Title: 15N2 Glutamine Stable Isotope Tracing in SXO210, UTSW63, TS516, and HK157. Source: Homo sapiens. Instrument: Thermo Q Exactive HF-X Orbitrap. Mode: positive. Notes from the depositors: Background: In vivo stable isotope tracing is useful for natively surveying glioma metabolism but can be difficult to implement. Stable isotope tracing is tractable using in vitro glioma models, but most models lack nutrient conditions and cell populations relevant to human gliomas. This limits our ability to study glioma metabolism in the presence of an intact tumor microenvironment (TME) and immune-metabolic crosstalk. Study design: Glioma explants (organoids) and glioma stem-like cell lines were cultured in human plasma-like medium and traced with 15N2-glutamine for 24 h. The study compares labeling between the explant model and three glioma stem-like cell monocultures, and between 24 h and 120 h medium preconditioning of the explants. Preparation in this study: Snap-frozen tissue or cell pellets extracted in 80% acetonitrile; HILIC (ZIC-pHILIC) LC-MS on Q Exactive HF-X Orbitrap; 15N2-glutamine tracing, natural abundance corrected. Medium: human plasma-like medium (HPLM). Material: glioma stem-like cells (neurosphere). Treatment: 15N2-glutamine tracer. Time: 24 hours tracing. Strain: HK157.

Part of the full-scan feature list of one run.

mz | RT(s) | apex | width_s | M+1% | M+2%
89.071 | 581 | 1.8e6 | 25 | - | -
90.091 | 583 | 8.9e5 | 13 | 3 | -
122.081 | 586 | 8.0e6 | 12 | - | -
144.927 | 586 | 7.9e5 | 22 | - | -
118.086 | 593 | 2.7e6 | 13 | - | -
122.081 | 594 | 8.6e6 | 6 | 3 | -
88.075 | 598 | 5.9e5 | 62 | - | -
613.157 | 599 | 1.6e6 | 10 | 23 | 7
263.086 | 600 | 5.3e5 | 9 | 10 | -
508.002 | 601 | 1.5e7 | 13 | 8 | 2
122.081 | 601 | 9.2e6 | 9 | - | -
212.095 | 601 | 8.5e6 | 10 | 4 | 2
315.079 | 601 | 7.9e6 | 10 | 5 | 1
529.971 | 601 | 3.0e6 | 10 | 17 | 11
308.090 | 601 | 1.9e6 | 10 | 9 | 3
293.097 | 601 | 1.4e6 | 8 | 7 | -
331.053 | 601 | 5.0e5 | 10 | 13 | 9
529.983 | 602 | 2.2e6 | 13 | 7 | 2
545.957 | 602 | 7.9e5 | 13 | 12 | 7
551.965 | 602 | 6.1e5 | 14 | 9 | 4
551.952 | 602 | 6.0e5 | 14 | 23 | 15
118.086 | 603 | 2.1e6 | 14 | - | -
122.081 | 612 | 7.3e6 | 5 | - | -
132.076 | 615 | 1.3e6 | 5 | - | -
144.927 | 615 | 9.1e5 | 16 | - | -
128.953 | 616 | 7.1e5 | 16 | - | -
118.086 | 620 | 2.4e6 | 8 | - | -
84.044 | 620 | 6.4e5 | 5 | - | -
89.071 | 621 | 2.1e6 | 16 | - | -
104.070 | 621 | 6.1e5 | 167 | 5 | -
250.050 | 622 | 8.9e5 | 8 | - | -
349.060 | 622 | 5.9e5 | 7 | 12 | -
148.060 | 623 | 1.9e6 | 9 | 4 | -
327.079 | 624 | 9.1e6 | 8 | 7 | 1
122.081 | 624 | 8.7e6 | 14 | - | -
343.053 | 624 | 8.0e6 | 8 | 8 | 4
305.097 | 624 | 4.1e6 | 8 | 7 | 1
118.086 | 624 | 2.5e6 | 12 | - | -
84.044 | 624 | 8.6e5 | 7 | - | -
315.079 | 626 | 6.3e6 | 9 | 6 | 1
212.095 | 627 | 3.3e6 | 14 | - | -
308.090 | 627 | 9.2e5 | 10 | - | -
130.050 | 627 | 7.6e5 | 10 | - | -
293.097 | 628 | 1.8e7 | 7 | 7 | 1
263.087 | 628 | 1.8e6 | 7 | 7 | -
160.060 | 628 | 8.8e5 | 6 | 4 | -
158.912 | 628 | 8.3e5 | 8 | - | -
278.861 | 628 | 6.4e5 | 6 | - | -
235.092 | 628 | 4.8e5 | 6 | - | -
142.938 | 629 | 1.3e6 | 8 | - | -
262.887 | 629 | 5.8e5 | 7 | - | -
164.920 | 630 | 5.1e5 | 10 | - | -
180.894 | 631 | 5.2e5 | 12 | - | -
118.086 | 636 | 2.3e6 | 6 | - | -
75.055 | 636 | 6.5e5 | 76 | - | -
131.118 | 639 | 1.8e6 | 6 | - | -
128.953 | 639 | 8.1e5 | 135 | - | -
83.060 | 640 | 7.2e5 | 6 | - | -
144.927 | 641 | 1.0e6 | 79 | - | -
83.060 | 643 | 7.5e5 | 6 | - | -
122.081 | 644 | 7.5e6 | 5 | - | -
186.034 | 646 | 6.4e5 | 33 | - | -
131.118 | 647 | 6.4e6 | 14 | - | -
89.071 | 648 | 1.9e6 | 7 | - | -
118.086 | 649 | 2.5e6 | 13 | - | -
506.956 | 649 | 4.9e5 | 13 | 9 | -
484.974 | 651 | 1.8e6 | 12 | 8 | 3
83.060 | 653 | 8.7e5 | 80 | - | -
114.091 | 654 | 2.3e6 | 15 | - | -
186.034 | 655 | 5.7e5 | 9 | - | -
131.118 | 657 | 6.4e6 | 18 | - | -
122.081 | 658 | 8.2e6 | 25 | - | -
118.086 | 658 | 2.6e6 | 27 | - | -
114.091 | 658 | 2.4e6 | 19 | - | -
89.071 | 658 | 2.1e6 | 16 | - | -
89.071 | 683 | 1.9e6 | 6 | - | -
122.081 | 685 | 7.7e6 | 35 | - | -
89.071 | 685 | 2.1e6 | 7 | - | -
118.086 | 690 | 2.7e6 | 12 | - | -
89.071 | 690 | 2.0e6 | 7 | - | -
523.996 | 690 | 8.1e5 | 14 | 10 | -
89.071 | 694 | 2.0e6 | 5 | - | -
116.070 | 698 | 6.7e5 | 6 | - | -
133.097 | 701 | 1.0e6 | 5 | - | -
122.081 | 702 | 7.5e6 | 7 | - | -
89.071 | 707 | 2.2e6 | 21 | 2 | -
118.086 | 708 | 2.5e6 | 16 | - | -
133.097 | 709 | 3.4e6 | 18 | 3 | -
116.070 | 709 | 3.1e6 | 11 | 2 | -
116.071 | 711 | 2.5e6 | 11 | 2 | 1
122.081 | 712 | 7.1e6 | 8 | - | -
144.927 | 715 | 7.5e5 | 56 | - | -
122.081 | 729 | 8.0e6 | 27 | - | -
118.086 | 729 | 2.7e6 | 18 | - | -
89.071 | 729 | 2.2e6 | 7 | 2 | -
118.086 | 736 | 2.6e6 | 16 | - | -
89.071 | 736 | 2.1e6 | 8 | - | -
83.060 | 737 | 7.2e5 | 74 | - | -
118.086 | 748 | 2.8e6 | 16 | - | -
89.071 | 748 | 2.2e6 | 20 | - | -
122.081 | 764 | 8.7e6 | 6 | - | -
84.081 | 765 | 6.5e5 | 5 | - | -
118.086 | 766 | 2.7e6 | 25 | - | -
130.086 | 767 | 1.9e6 | 5 | - | -
250.050 | 769 | 8.3e5 | 16 | - | -
122.081 | 770 | 9.6e6 | 14 | - | -
344.058 | 770 | 5.7e6 | 9 | 9 | 1
322.076 | 770 | 5.6e6 | 9 | 7 | 1
360.032 | 770 | 2.7e6 | 9 | 8 | 5
89.071 | 770 | 2.2e6 | 8 | 2 | -
366.039 | 771 | 6.4e5 | 12 | 13 | -
212.095 | 772 | 2.8e6 | 42 | 5 | 3
147.113 | 774 | 6.8e6 | 19 | 3 | -
130.086 | 774 | 2.9e6 | 8 | 4 | -
89.071 | 774 | 2.2e6 | 5 | 2 | -
84.081 | 774 | 1.8e6 | 14 | 5 | -
104.070 | 774 | 5.8e5 | 159 | - | -
122.081 | 780 | 9.0e6 | 18 | - | -
89.071 | 780 | 2.3e6 | 8 | - | -
162.034 | 784 | 4.8e5 | 21 | - | -
162.034 | 788 | 5.2e5 | 5 | - | -
175.118 | 791 | 1.0e6 | 5 | - | -
128.953 | 795 | 5.3e5 | 6 | - | -
89.071 | 799 | 2.2e6 | 7 | - | -
89.071 | 808 | 2.5e6 | 13 | 2 | -
175.119 | 810 | 3.2e7 | 25 | 5 | -
122.081 | 816 | 8.2e6 | 9 | - | -
445.118 | 816 | 1.3e6 | 323 | 27 | -
122.081 | 824 | 8.8e6 | 8 | - | -
171.149 | 827 | 4.9e5 | 67 | - | -
462.145 | 829 | 1.0e6 | 283 | - | -
186.034 | 836 | 4.2e6 | 120 | - | -
88.075 | 836 | 5.4e5 | 157 | - | -
118.086 | 839 | 2.4e6 | 7 | - | -
83.060 | 841 | 6.0e5 | 46 | - | -
122.081 | 843 | 7.1e6 | 5 | - | -
122.081 | 847 | 7.8e6 | 5 | - | -
429.087 | 854 | 5.5e5 | 286 | 28 | -
89.071 | 855 | 2.3e6 | 36 | - | -
122.081 | 856 | 8.5e6 | 12 | - | -
118.086 | 856 | 2.8e6 | 11 | - | -
118.086 | 859 | 2.5e6 | 9 | - | -
204.044 | 862 | 2.5e6 | 113 | 5 | -
122.081 | 866 | 8.9e6 | 12 | - | -
186.034 | 866 | 4.4e6 | 16 | - | -
175.118 | 868 | 6.3e5 | 5 | - | -
162.034 | 869 | 7.7e5 | 75 | - | -
81.070 | 912 | 1.0e6 | 16 | - | -
186.034 | 916 | 7.2e5 | 9 | - | -
239.094 | 917 | 3.1e6 | 51 | - | -
162.033 | 924 | 5.6e5 | 13 | - | -
355.069 | 925 | 3.4e6 | 25 | - | -
74.060 | 925 | 9.1e5 | 13 | - | -
149.044 | 925 | 8.0e5 | 17 | - | -
139.111 | 925 | 5.0e5 | 28 | - | -
119.081 | 925 | 4.8e5 | 27 | - | -
221.084 | 926 | 1.8e7 | 23 | 3 | 6
371.100 | 926 | 8.8e6 | 27 | 17 | 13
225.042 | 926 | 2.9e6 | 20 | 2 | 9
222.083 | 926 | 1.6e6 | 24 | 6 | 6
281.050 | 926 | 1.4e6 | 13 | - | -
296.101 | 926 | 1.1e6 | 18 | - | -
311.133 | 926 | 1.1e6 | 32 | - | -
328.160 | 926 | 5.7e5 | 28 | - | -
295.103 | 927 | 1.0e7 | 21 | - | -
402.179 | 927 | 4.9e6 | 18 | 18 | 13
369.121 | 927 | 4.0e6 | 17 | 17 | 14
207.032 | 927 | 1.7e6 | 21 | 4 | 7
137.132 | 927 | 1.5e6 | 24 | 9 | -
223.063 | 927 | 1.4e6 | 18 | - | -
203.052 | 928 | 3.1e6 | 8 | - | -
385.152 | 928 | 3.1e6 | 17 | 20 | 14
81.070 | 928 | 1.6e6 | 14 | 4 | -
219.026 | 928 | 7.8e5 | 10 | 7 | 16
464.141 | 928 | 5.9e5 | 13 | 22 | 8
356.068 | 928 | 5.2e5 | 25 | - | -
248.058 | 930 | 9.2e5 | 14 | - | -
114.073 | 930 | 8.1e5 | 20 | - | -
297.099 | 930 | 7.7e5 | 20 | - | -
445.119 | 931 | 4.3e6 | 11 | 28 | 16
163.018 | 932 | 4.9e5 | 14 | - | -
